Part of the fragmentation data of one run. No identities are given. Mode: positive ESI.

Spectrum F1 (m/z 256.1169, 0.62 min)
very strong: m/z 256.1165
weak: m/z 238.1078 70.0655 239.1393 152.0707 101.0598 155.0817 156.0657 128.0709 140.1437 211.1077 239.1029 138.0553 221.1289 55.0547 140.0712 240.0869 238.0712 87.0442 194.0819 237.1236 81.0338 112.0759 83.0494 99.0442 124.0761 95.0493 239.0912

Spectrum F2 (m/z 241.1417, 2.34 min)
very strong: m/z 241.1414
medium: m/z 224.1283 99.0441 130.0866 123.0806 149.0964 207.1384 179.0705
weak: m/z 101.0599 95.0492 224.0916 109.0650 127.0994 223.0969 165.0912 195.1498 207.1020 223.1334 137.0965 205.1226 177.0914 196.0975 111.0807 95.0857 125.0600 107.0857 97.0648 55.0547

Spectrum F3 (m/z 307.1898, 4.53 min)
very strong: m/z 307.1883
medium: m/z 209.1541
weak: m/z 90.9768 95.0857 123.0807 121.1015 113.0600 109.0649 97.1013 135.1172 105.0699 97.0649 57.0704 182.1181 109.1015 111.0807 133.1017 91.8906 134.0969 289.1793 107.0858 59.0497 290.2115 200.1732 55.0548 81.0700 99.0805 153.0913

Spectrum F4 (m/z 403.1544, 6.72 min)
very strong: m/z 403.1521 127.1122
strong: m/z 91.8903 345.2369 129.0182 129.0551 123.0810 88.0320 214.8040 296.2963 308.2231 187.0198 97.0649 199.8051 273.1858 109.1013 67.0547 81.8674 62.0461

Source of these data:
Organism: Homo sapiens
Acquired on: Q Exactive
Study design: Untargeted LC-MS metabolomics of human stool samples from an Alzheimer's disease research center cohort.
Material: stool
Dataset: U19 Stanford ADRC Samples
MassIVE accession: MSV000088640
